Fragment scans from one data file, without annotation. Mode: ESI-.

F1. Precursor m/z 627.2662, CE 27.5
[627.2673;107 / 422.2265;70 / 421.2230;639 / 301.1811;33 / 284.0900;50 / 273.1507;35 / 260.1733;52 / 259.1699;740 / 258.1624;1000 / 244.1462;37 / 189.0917;64 / 175.0752;58 / 174.0678;201 / 164.0471;83 / 161.0446;157 / 136.0524;80 / 135.0441;475 / 133.0496;74 / 113.0233;48 / 101.0232;58 / 85.0282;60 / 80.9639;42 / 71.0125;106 / 59.0125;39]

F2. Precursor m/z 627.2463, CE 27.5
[584.2589;149 / 583.2565;767 / 539.2659;34 / 371.1210;41 / 297.1242;175 / 286.1278;90 / 285.1245;1000 / 267.1498;87 / 241.1344;228 / 239.1181;127 / 226.1107;36 / 213.1028;437 / 160.0633;76 / 152.9948;41 / 152.0708;73 / 134.0602;59 / 125.0230;32 / 122.0601;249 / 120.0807;33 / 101.0232;38 / 99.0440;63 / 85.0283;65 / 80.9637;52 / 78.9577;70 / 71.0124;43 / 64.9511;86 / 59.0125;225 / 57.0333;86]

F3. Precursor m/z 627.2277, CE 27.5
[595.2043;97 / 327.1598;74 / 258.1620;34 / 210.0328;31 / 209.0297;916 / 191.0189;566 / 173.0079;35 / 147.0290;117 / 133.0494;32 / 133.0133;50 / 129.0183;101 / 111.0077;68 / 89.0231;34 / 85.0282;1000 / 83.0126;33 / 80.9639;77 / 75.0074;40 / 72.9918;41 / 71.0125;141 / 59.0125;88 / 57.0332;109]

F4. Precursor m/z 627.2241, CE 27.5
[609.2130;409 / 597.2129;188 / 591.2034;99 / 579.2026;152 / 561.1898;84 / 554.3106;81 / 549.1926;278 / 519.1799;97 / 489.1713;119 / 461.1619;80 / 421.2233;696 / 413.1378;84 / 341.1176;88 / 283.0979;162 / 259.1701;786 / 258.1624;1000 / 253.0878;98 / 174.0680;207 / 164.0476;93 / 161.0448;160 / 152.9948;236 / 147.0442;151 / 135.0442;663 / 121.0284;260 / 101.0232;76 / 85.0281;77 / 78.9578;266 / 71.0125;93]

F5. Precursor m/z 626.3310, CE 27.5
[566.3099;55 / 553.3003;144 / 552.2943;1000 / 482.2223;42 / 481.2207;405 / 341.2328;83 / 328.2212;60 / 327.2175;664 / 291.1959;75 / 242.0794;54 / 239.1287;43 / 229.1440;262 / 225.0068;52 / 221.1177;60 / 211.1333;313 / 183.1385;70 / 171.1018;167 / 168.0417;32 / 164.9860;34 / 152.9950;406 / 97.0645;78 / 85.0284;51 / 80.9639;116 / 78.9577;366 / 59.0125;209]

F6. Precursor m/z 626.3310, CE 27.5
[597.2074;47 / 579.2022;60 / 567.2011;40 / 566.3098;43 / 553.2978;103 / 552.2943;1000 / 549.1926;39 / 489.1714;43 / 481.2211;303 / 477.1692;44 / 459.1606;54 / 401.1380;46 / 383.1287;43 / 327.2175;302 / 291.1979;44 / 229.1443;147 / 224.0688;94 / 211.1334;191 / 183.1381;76 / 171.1020;146 / 168.0425;63 / 152.9951;337 / 97.0648;56 / 85.0283;58 / 80.9639;146 / 78.9578;599 / 71.0126;52 / 59.0125;198]

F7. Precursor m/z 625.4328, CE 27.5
[331.2492;45 / 294.1793;39 / 293.1761;438 / 292.0632;39 / 273.1479;120 / 237.1091;84 / 236.1052;953 / 222.1589;68 / 221.1542;1000 / 220.1465;417 / 207.1383;31 / 205.1241;32 / 192.1145;77 / 177.0913;38 / 152.9944;44 / 78.9579;50 / 71.0125;112]

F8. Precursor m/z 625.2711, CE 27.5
[625.2675;38 / 415.1454;187 / 403.1396;112 / 398.1379;31 / 397.1350;314 / 235.0817;46 / 227.1283;252 / 210.1209;41 / 209.1177;1000 / 199.1330;41 / 179.0553;34 / 163.1115;36 / 128.0343;40 / 125.0233;44 / 119.0341;50 / 113.0233;63 / 101.0232;135 / 89.0231;141 / 87.0076;43 / 85.0282;51 / 83.0490;44 / 71.0126;163 / 59.0125;209]

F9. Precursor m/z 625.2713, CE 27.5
[415.1462;208 / 397.1348;351 / 301.0714;86 / 235.0820;48 / 227.1285;198 / 210.1211;61 / 209.1177;1000 / 163.1121;44 / 161.0442;31 / 151.0026;34 / 125.0232;45 / 119.0337;47 / 113.0233;75 / 101.0232;101 / 89.0232;143 / 87.0075;36 / 85.0282;39 / 83.0489;65 / 81.0334;32 / 71.0125;149 / 59.0125;162]

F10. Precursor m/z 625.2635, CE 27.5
[625.2576;1000 / 607.2358;39 / 595.2411;60 / 594.2197;107 / 593.2180;474 / 533.1952;41 / 515.1851;37 / 463.2104;183 / 459.1826;38 / 415.1558;36 / 367.1342;36 / 315.0489;40 / 309.2066;111 / 291.1970;54 / 251.1652;83 / 241.0116;221 / 223.1699;53 / 223.0008;35 / 209.1545;129 / 197.1178;38 / 152.9949;852 / 149.0597;43 / 147.0441;111 / 131.0493;72 / 121.0285;343 / 119.0491;58 / 96.9685;123 / 78.9578;856]

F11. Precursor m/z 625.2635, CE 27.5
[625.2618;1000 / 563.2054;47 / 445.1992;35 / 421.0902;20 / 405.0612;22 / 315.0488;67 / 309.2074;138 / 291.1963;56 / 241.0115;273 / 223.0008;37 / 211.1336;34 / 209.1533;36 / 209.1180;53 / 197.1176;194 / 171.1022;32 / 152.9949;538 / 121.0284;19 / 111.0804;40 / 96.9684;109 / 96.9591;40 / 85.0282;32 / 80.9638;20 / 78.9577;603 / 71.0124;21 / 61.9869;21 / 59.0124;32]

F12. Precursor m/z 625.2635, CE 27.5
[625.2610;1000 / 593.2222;51 / 564.2115;113 / 563.2078;670 / 533.1954;29 / 503.1861;83 / 475.1779;129 / 463.2098;109 / 445.1665;40 / 443.1502;109 / 430.1425;36 / 415.1572;40 / 315.0498;93 / 309.2072;112 / 291.1971;45 / 241.0117;245 / 223.0017;58 / 197.1176;273 / 171.0052;29 / 152.9949;823 / 149.0603;134 / 131.0493;238 / 130.0414;79 / 121.0286;338 / 119.0492;30 / 111.0804;55 / 96.9684;121 / 78.9578;724]

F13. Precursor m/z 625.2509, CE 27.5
[625.2574;171 / 317.0557;84 / 316.0501;226 / 315.0477;209 / 314.0430;140 / 301.0253;182 / 300.0232;176 / 299.0194;179 / 273.0300;80 / 272.0284;103 / 271.0247;143 / 183.1382;52 / 165.0184;46 / 133.0496;1000 / 75.0074;128 / 72.9918;136 / 59.0125;75]

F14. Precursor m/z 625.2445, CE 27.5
[608.2380;120 / 607.2339;578 / 595.2335;281 / 552.2936;70 / 546.2014;139 / 545.1973;664 / 533.1961;112 / 527.1880;100 / 515.1866;134 / 463.2107;352 / 457.1654;182 / 427.1561;76 / 412.1308;97 / 397.1467;90 / 395.1270;71 / 315.0501;70 / 309.2069;142 / 291.1963;100 / 241.0115;144 / 171.1021;77 / 152.9949;1000 / 149.0601;188 / 131.0493;485 / 130.0413;167 / 121.0282;73 / 119.0493;67 / 96.9685;122 / 78.9578;944]

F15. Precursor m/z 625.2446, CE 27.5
[608.2381;111 / 607.2338;616 / 596.2371;184 / 595.2339;1000 / 577.2241;97 / 575.2079;127 / 563.2092;153 / 545.1977;144 / 533.1964;66 / 515.1876;64 / 485.1758;56 / 395.1292;49 / 341.1183;54 / 315.0486;54 / 310.2106;49 / 309.2072;432 / 291.1968;94 / 251.1651;296 / 241.0117;266 / 233.1544;85 / 223.1697;159 / 223.0013;48 / 195.1385;99 / 152.9950;586 / 147.0443;120 / 131.0493;53 / 96.9684;129 / 78.9578;577]

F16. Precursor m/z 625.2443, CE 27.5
[607.2339;121 / 596.2396;69 / 595.2336;284 / 593.2166;95 / 546.2001;58 / 545.1972;284 / 534.2010;41 / 533.1969;273 / 515.1862;184 / 503.1878;64 / 463.2075;71 / 445.2035;92 / 315.0486;55 / 309.2069;285 / 291.1966;58 / 251.1649;322 / 241.0115;418 / 233.1546;78 / 223.1699;125 / 195.1376;56 / 152.9949;669 / 149.0599;56 / 147.0439;41 / 131.0492;155 / 130.0414;58 / 121.0282;45 / 96.9684;206 / 78.9578;1000]

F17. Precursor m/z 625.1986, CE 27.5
[346.7573;35 / 316.0735;38 / 315.0723;1000 / 153.0184;142 / 152.0106;455 / 149.1325;33 / 121.9576;31 / 109.0285;129 / 108.0206;591 / 71.9574;32]

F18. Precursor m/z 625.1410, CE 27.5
[625.1415;841 / 607.1285;104 / 415.1463;190 / 397.1352;346 / 317.0298;261 / 316.0222;471 / 301.0351;117 / 299.0196;831 / 287.0189;182 / 285.0408;120 / 273.0396;111 / 272.0309;127 / 271.0247;597 / 259.0240;134 / 255.0294;293 / 243.0284;132 / 227.1283;200 / 227.0340;130 / 217.0501;187 / 209.1178;1000 / 178.9978;248 / 151.0027;333 / 139.0029;129 / 107.0127;113 / 101.0232;126 / 89.0232;147 / 71.0126;149 / 59.0125;203]

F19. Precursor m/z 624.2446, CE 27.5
[624.2433;46 / 332.0930;41 / 307.0787;58 / 306.0766;1000 / 288.0657;66 / 272.0890;274 / 254.0781;177 / 210.0879;156 / 179.0455;121 / 177.0328;46 / 167.0456;42 / 160.0065;128 / 153.0659;35 / 146.0448;64 / 143.0453;582 / 135.0552;43 / 128.0344;439 / 99.0552;124 / 87.0551;36 / 86.0234;62 / 74.0235;157 / 58.0285;72]

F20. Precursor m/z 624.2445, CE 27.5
[624.2438;45 / 463.1748;47 / 332.0914;35 / 307.0811;52 / 306.0766;1000 / 288.0657;78 / 272.0888;280 / 254.0784;168 / 210.0875;114 / 179.0455;113 / 177.0333;41 / 160.0067;125 / 153.0658;34 / 146.0450;38 / 143.0453;542 / 135.0556;46 / 128.0343;418 / 127.0505;38 / 112.0393;34 / 99.0552;146 / 87.0553;33 / 86.0236;56 / 74.0235;155 / 58.0285;96]

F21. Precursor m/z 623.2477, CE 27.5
[623.2473;1000 / 315.0486;113 / 307.1915;107 / 289.1811;134 / 245.1904;61 / 241.0116;314 / 225.1128;77 / 223.0008;68 / 209.1178;207 / 207.1020;117 / 185.1176;39 / 181.1220;39 / 171.1021;66 / 163.1122;71 / 152.9949;749 / 125.0962;65 / 123.0440;30 / 109.0650;38 / 97.0646;39 / 97.0283;33 / 96.9684;134 / 85.0282;56 / 83.0126;32 / 78.9578;737 / 75.0074;33 / 71.0125;56 / 61.9870;97 / 59.0125;120]

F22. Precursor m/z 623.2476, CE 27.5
[623.2473;1000 / 315.0488;106 / 307.1919;105 / 289.1811;41 / 259.0216;23 / 241.0117;286 / 235.1335;205 / 223.0011;63 / 211.1337;99 / 209.1177;101 / 185.1178;179 / 152.9949;712 / 125.0962;177 / 121.0649;255 / 119.0856;31 / 97.0647;212 / 96.9684;132 / 78.9578;694 / 71.0489;130 / 65.0384;234]

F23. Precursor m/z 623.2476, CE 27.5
[623.2476;1000 / 461.1976;39 / 443.1859;90 / 315.0487;45 / 307.1910;68 / 289.1815;61 / 241.0115;353 / 235.1337;133 / 211.1340;61 / 209.1176;50 / 185.1178;115 / 152.9950;451 / 125.0962;85 / 121.0649;150 / 97.0647;123 / 96.9685;135 / 78.9578;697 / 71.0489;62 / 65.0384;131]

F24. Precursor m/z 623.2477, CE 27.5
[623.2480;1000 / 443.1826;74 / 315.0488;53 / 307.1913;64 / 289.1810;89 / 273.1489;28 / 245.1896;41 / 241.0116;317 / 225.1128;54 / 211.1333;29 / 209.1173;97 / 207.1021;87 / 185.1175;31 / 163.1117;47 / 152.9949;472 / 125.0959;43 / 123.0444;26 / 109.0649;34 / 101.0234;37 / 97.0647;25 / 96.9684;163 / 89.0231;46 / 85.0283;35 / 83.0126;26 / 78.9577;734 / 71.0124;61 / 61.9871;34 / 59.0125;105]

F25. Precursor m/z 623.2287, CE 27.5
[623.2349;102 / 561.1918;123 / 475.1762;172 / 457.1653;162 / 445.1659;54 / 152.9947;74 / 148.0473;40 / 147.0442;1000 / 121.0284;144 / 119.0492;58 / 78.9578;79]

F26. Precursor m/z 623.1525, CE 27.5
[455.3165;135 / 278.0878;41 / 276.0908;104 / 218.1235;65 / 217.1202;1000 / 190.1091;139 / 148.0870;37 / 128.9917;187 / 126.9946;373 / 68.0240;96 / 66.0084;34]

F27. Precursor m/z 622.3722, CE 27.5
[622.3724;593 / 452.2774;42 / 366.1326;90 / 255.2324;207 / 230.1390;47 / 196.0373;91 / 188.1001;34 / 187.0969;1000 / 152.9950;119 / 140.0112;111 / 128.9914;36 / 126.9945;160 / 125.0962;986 / 123.0804;64 / 97.0648;134 / 78.9578;322 / 68.0241;80 / 57.0332;37]

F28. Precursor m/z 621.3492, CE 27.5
[188.1003;45 / 187.0968;1000 / 125.0961;492 / 97.0648;56 / 96.9588;38 / 85.0281;38 / 59.0125;45]

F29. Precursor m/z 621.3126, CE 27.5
[580.3063;75 / 579.3019;559 / 562.2944;87 / 561.2914;662 / 417.2492;132 / 399.2385;98 / 179.0551;41 / 161.0446;131 / 143.0341;63 / 125.0234;58 / 119.0339;130 / 113.0233;383 / 101.0232;374 / 99.0076;62 / 95.0127;62 / 89.0232;326 / 87.0075;61 / 85.0282;281 / 83.0126;87 / 73.0282;143 / 71.0125;684 / 59.0125;1000 / 57.0332;38]

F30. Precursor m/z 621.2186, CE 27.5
[459.1678;97 / 353.1095;70 / 298.1172;60 / 297.1129;713 / 295.1026;37 / 161.0445;38 / 122.0316;32 / 121.0284;1000 / 85.0282;40 / 75.0075;168 / 71.0125;49]

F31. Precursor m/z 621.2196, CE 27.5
[397.1352;81 / 356.0393;53 / 355.0321;92 / 304.0618;64 / 299.0191;88 / 272.0880;64 / 223.1335;166 / 209.0291;55 / 205.1235;65 / 191.0189;149 / 187.1115;133 / 167.0341;527 / 152.0108;202 / 137.0232;68 / 133.0499;51 / 128.0342;64 / 123.0441;724 / 113.0232;83 / 108.0204;126 / 101.0234;86 / 96.9590;94 / 93.0333;56 / 89.0231;74 / 85.0283;306 / 78.9579;58 / 75.0075;93 / 71.0126;147 / 59.0125;1000]

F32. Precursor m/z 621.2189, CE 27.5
[441.1509;79 / 323.0980;347 / 306.0770;51 / 249.0918;57 / 179.0559;255 / 161.0448;263 / 143.0343;82 / 128.0348;47 / 125.0233;57 / 121.0285;265 / 119.0339;322 / 113.0234;353 / 101.0232;483 / 99.0077;92 / 96.9588;109 / 95.0126;80 / 93.0336;56 / 89.0232;952 / 87.0076;49 / 85.0282;296 / 83.0128;76 / 78.9578;138 / 73.0283;85 / 72.9919;67 / 71.0125;890 / 59.0125;1000 / 58.0047;57 / 57.0331;39]

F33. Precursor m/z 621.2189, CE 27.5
[459.1666;62 / 442.1583;79 / 441.1555;574 / 430.1592;54 / 429.1549;404 / 321.1129;48 / 279.1022;223 / 250.0965;32 / 249.0923;374 / 179.0554;632 / 173.0601;75 / 161.0443;150 / 145.0648;36 / 143.0341;104 / 119.0340;411 / 113.0233;311 / 101.0233;370 / 95.0125;40 / 93.0333;121 / 90.0266;39 / 89.0232;1000 / 87.0073;39 / 85.0283;104 / 72.9920;32 / 71.0126;572 / 59.0125;804 / 58.0046;38]

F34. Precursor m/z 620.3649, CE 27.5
[620.3654;1000 / 431.2190;29 / 419.7067;20 / 380.2805;224 / 312.2533;54 / 277.2195;22 / 254.0774;25 / 225.2218;90 / 171.1028;23 / 154.0500;86 / 152.9949;265 / 152.0706;27 / 128.0341;35 / 119.0338;54 / 113.0232;44 / 110.0237;505 / 101.0231;74 / 98.0236;516 / 96.9676;22 / 95.0122;21 / 89.0233;159 / 86.0237;31 / 85.0281;86 / 83.0126;29 / 78.9578;177 / 71.0126;141 / 65.0384;26 / 59.0125;259]

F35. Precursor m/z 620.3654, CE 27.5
[620.3660;752 / 458.3132;70 / 440.3022;257 / 327.2733;78 / 326.2699;1000 / 326.2314;57 / 271.2263;115 / 225.2219;411 / 179.0556;195 / 169.0495;66 / 161.0446;58 / 152.9950;108 / 143.0337;80 / 125.0599;76 / 119.0339;476 / 115.0391;131 / 113.0233;224 / 101.0233;445 / 98.0236;77 / 89.0232;805 / 85.0282;143 / 83.0126;55 / 78.9578;128 / 72.9918;62 / 72.0442;49 / 71.0126;679 / 70.0284;61 / 59.0125;972]

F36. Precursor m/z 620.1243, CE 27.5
[576.1378;298 / 466.0983;523 / 440.1197;695 / 355.0295;215 / 354.0629;185 / 354.0253;1000 / 313.0337;163 / 283.0255;385 / 282.0415;233 / 271.0244;170 / 268.0017;138 / 223.1331;168 / 218.0452;492 / 205.0376;213 / 203.0216;357 / 191.0343;153 / 176.0100;166 / 167.0341;713 / 165.0187;208 / 160.0035;248 / 152.0105;289 / 147.0309;135 / 123.0441;379 / 101.0232;183 / 96.9587;136 / 85.0284;285 / 71.0124;225 / 59.0125;789]

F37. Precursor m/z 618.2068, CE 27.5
[618.2073;90 / 263.0770;171 / 221.0661;169 / 179.0552;554 / 161.0446;703 / 143.0340;237 / 131.0339;85 / 126.9946;124 / 125.0234;48 / 119.0338;306 / 115.0390;55 / 113.0233;350 / 101.0232;1000 / 99.0075;40 / 97.0283;234 / 95.0126;62 / 89.0231;775 / 87.0075;88 / 85.0282;198 / 83.0126;176 / 73.0282;394 / 72.9918;48 / 71.0125;956 / 69.0333;47 / 68.0241;69 / 59.0125;812 / 58.0047;45 / 55.0175;53]

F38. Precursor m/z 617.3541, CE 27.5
[599.2164;31 / 573.2374;34 / 555.2234;44 / 462.1668;31 / 255.1138;56 / 209.1176;183 / 200.1000;55 / 199.0969;951 / 171.1017;220 / 156.1103;42 / 155.1068;1000 / 152.0706;57 / 137.0958;69 / 122.0598;39 / 96.9591;84 / 88.0392;70 / 85.0282;57 / 59.0124;51]

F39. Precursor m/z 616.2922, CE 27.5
[96.9589;1000 / 78.9578;49]

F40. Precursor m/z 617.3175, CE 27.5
[253.0924;87 / 227.1284;141 / 210.1212;57 / 209.1176;891 / 172.1054;43 / 171.1018;1000 / 83.0490;35 / 71.0126;39 / 59.0125;42]

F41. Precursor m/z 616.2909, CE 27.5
[307.0786;55 / 306.0766;1000 / 288.0659;103 / 272.0888;272 / 254.0779;127 / 210.0880;86 / 179.0455;98 / 177.0332;54 / 167.0455;38 / 160.0066;138 / 146.0448;47 / 143.0453;492 / 141.0659;32 / 135.0553;34 / 128.0343;355 / 99.0551;131 / 86.0234;55 / 78.9578;37 / 74.0234;148 / 58.0285;56]

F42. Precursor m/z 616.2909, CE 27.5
[598.1931;40 / 307.0815;53 / 306.0765;1000 / 288.0651;87 / 272.0887;271 / 254.0777;158 / 210.0879;100 / 179.0452;116 / 177.0333;49 / 167.0453;42 / 160.0065;142 / 153.0657;37 / 152.9949;34 / 146.0450;41 / 143.0453;490 / 141.0661;32 / 135.0552;40 / 128.0343;357 / 99.0552;109 / 87.0552;31 / 86.0235;50 / 78.9578;47 / 74.0235;150 / 71.0126;36 / 59.0124;31 / 58.0286;76]

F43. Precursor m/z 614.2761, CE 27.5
[96.9589;1000 / 78.9578;36]

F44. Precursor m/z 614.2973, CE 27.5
[435.2378;135 / 434.2336;1000 / 265.0877;91 / 179.0551;52 / 168.1386;343 / 152.9953;35 / 143.0346;38 / 119.0339;147 / 113.0232;116 / 101.0233;185 / 89.0232;426 / 85.0280;46 / 78.9577;58 / 72.9917;39 / 71.0125;334 / 59.0125;402 / 58.0285;248]

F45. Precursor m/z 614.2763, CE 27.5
[96.9589;1000 / 78.9578;44]

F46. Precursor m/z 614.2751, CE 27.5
[614.2772;39 / 307.0794;66 / 306.0764;1000 / 288.0652;84 / 272.0886;283 / 254.0779;163 / 210.0879;97 / 179.0454;81 / 177.0333;42 / 167.0455;35 / 160.0064;129 / 153.0661;33 / 152.9948;47 / 146.0450;44 / 143.0453;513 / 141.0662;40 / 128.0343;421 / 99.0551;118 / 87.0552;32 / 86.0234;61 / 78.9578;66 / 74.0236;128 / 58.0285;66]

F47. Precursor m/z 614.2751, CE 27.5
[307.0787;49 / 306.0767;1000 / 288.0658;71 / 272.0889;218 / 254.0783;136 / 210.0877;99 / 179.0455;94 / 177.0341;41 / 160.0065;128 / 153.0657;34 / 146.0452;46 / 143.0453;450 / 135.0555;37 / 128.0343;352 / 99.0552;114 / 87.0551;32 / 86.0234;55 / 78.9578;52 / 74.0235;117 / 58.0285;56]

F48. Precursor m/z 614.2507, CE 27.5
[614.2496;300 / 583.2278;151 / 582.2242;1000 / 539.2390;68 / 538.2347;477 / 385.1560;59 / 373.1553;134 / 331.1448;205 / 330.1370;51 / 325.1190;49 / 316.1226;50 / 306.0765;205 / 279.1139;231 / 272.0894;46 / 267.1138;45 / 264.0907;42 / 212.1116;67 / 174.0588;50 / 171.1054;49 / 152.0742;492 / 152.0605;75 / 143.0486;74 / 132.0477;54 / 128.0375;64 / 122.0632;229 / 122.0533;57 / 120.0838;42 / 93.0294;160]

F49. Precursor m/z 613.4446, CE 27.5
[613.4428;172 / 452.2786;125 / 361.1993;57 / 318.2126;33 / 317.2096;449 / 296.2306;74 / 295.2277;1000 / 278.1135;65 / 277.2172;160 / 255.2326;235 / 195.1383;170 / 152.9949;48 / 95.0491;68 / 78.9578;59]

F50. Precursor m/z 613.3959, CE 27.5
[306.0770;40 / 210.1212;48 / 209.1177;1000 / 152.9955;40 / 78.9579;63 / 59.0125;612]

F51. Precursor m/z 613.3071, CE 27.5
[613.3077;1000 / 451.2558;160 / 433.2480;40 / 433.1960;22 / 289.2024;34 / 225.1128;51 / 191.0185;33 / 179.0556;86 / 161.0446;35 / 143.0340;33 / 119.0339;181 / 113.0233;186 / 101.0232;323 / 95.0126;38 / 89.0232;494 / 85.0282;166 / 83.0126;40 / 75.0075;66 / 73.0282;56 / 72.9918;61 / 71.0125;523 / 59.0125;712 / 58.0046;29]

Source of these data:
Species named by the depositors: Cucurbita moschata
Acquired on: Q Exactive
Title: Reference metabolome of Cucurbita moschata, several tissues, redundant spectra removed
